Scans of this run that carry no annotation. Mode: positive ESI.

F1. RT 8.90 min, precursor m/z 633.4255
[101.0593 4, 158.9646 4, 226.9529 5, 337.1072 3, 447.3213 2, 630.4270 8, 630.8644 2, 630.9172 6, 631.4261 38, 633.4237 100]

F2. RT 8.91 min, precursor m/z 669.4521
[115.0741 1, 337.1046 1, 389.2505 1, 447.2897 1, 619.3998 1, 619.8994 1, 633.4184 1, 633.9282 1, 666.5013 2, 666.7487 3, 667.0805 2, 667.4149 2, 667.4575 3, 667.4946 2, 667.7520 1, 667.8834 1, 669.4503 100]

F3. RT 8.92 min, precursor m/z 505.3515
[460.3204 2, 461.3330 14, 463.3574 3, 502.3513 8, 502.8490 4, 503.3451 9, 505.3522 100]

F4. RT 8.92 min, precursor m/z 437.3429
[419.3334 5, 437.3432 100]

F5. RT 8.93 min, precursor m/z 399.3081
[159.1173 6, 163.0774 6, 337.1050 6, 383.3307 4, 397.3059 4, 399.3094 100]

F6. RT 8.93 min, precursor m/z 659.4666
[97.0660 5, 115.0751 11, 305.1580 23, 306.1594 6, 329.1963 5, 387.2394 9, 389.2405 3, 445.2880 4, 637.7419 7, 638.0724 3, 655.9356 26, 656.4317 19, 656.9348 7, 657.3651 4, 657.4918 100, 657.9129 3, 659.4659 36]

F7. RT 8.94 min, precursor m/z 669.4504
[99.0820 1, 115.0778 1, 143.1080 1, 157.1296 1, 175.1343 1, 387.2383 1, 505.3373 1, 563.3826 1, 619.4111 1, 619.9119 1, 633.4372 1, 633.9271 1, 666.4305 1, 666.5074 3, 666.7533 3, 666.9717 1, 667.0854 4, 667.4279 5, 667.5116 3, 667.7581 1, 667.8971 1, 669.4512 100]

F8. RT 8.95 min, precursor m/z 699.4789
[117.0919 1, 226.9533 1, 233.1732 1, 311.2970 1, 337.1074 1, 349.1830 2, 389.2551 1, 401.2272 1, 447.2927 1, 644.0158 1, 669.4604 1, 669.9529 1, 679.4567 1, 695.9490 1, 696.1021 1, 696.4428 2, 696.7571 1, 696.9601 1, 697.4670 5, 697.5217 1, 697.9603 2, 699.4808 100]

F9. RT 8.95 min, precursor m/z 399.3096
[129.9876 5, 159.1167 4, 291.2743 3, 337.1069 7, 397.3323 4, 399.3091 100]

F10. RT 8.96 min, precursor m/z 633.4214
[158.9641 4, 226.9522 8, 333.2060 4, 337.1055 3, 608.7064 3, 630.3206 2, 630.4166 12, 630.4641 13, 630.9158 5, 631.3577 6, 631.4260 47, 633.4238 100]

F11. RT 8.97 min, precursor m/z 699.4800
[117.0910 1, 175.1342 1, 233.1785 1, 311.2955 1, 337.1018 1, 349.1832 1, 389.2554 1, 447.2929 1, 621.4211 1, 696.4584 1, 697.4677 2, 697.9595 1, 699.4796 100]

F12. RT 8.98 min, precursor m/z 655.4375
[305.1605 7, 311.2982 4, 312.2950 2, 337.1053 19, 338.1095 20, 339.1134 5, 387.2424 2, 447.2895 1, 585.4186 2, 586.4184 1, 632.4366 4, 632.9337 4, 633.4358 1, 651.4273 1, 652.0747 5, 652.4269 8, 652.5378 1, 652.7471 4, 652.9249 3, 653.0804 1, 653.4369 18, 655.4350 100]

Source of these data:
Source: Homo sapiens
MS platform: impact
Study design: Untargeted LC-MS/MS metabolomics of human urine and stool samples from people with type 1 diabetes and non-diabetic controls, with normal or overweight status. The design supports comparing disease groups and body-weight groups.
Preparation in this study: C18 reversed-phase UHPLC on a Bruker Maxis Impact, positive polarity LC-MS/MS. Solvent blanks, standard mixes and swab blanks run alongside samples.
Method: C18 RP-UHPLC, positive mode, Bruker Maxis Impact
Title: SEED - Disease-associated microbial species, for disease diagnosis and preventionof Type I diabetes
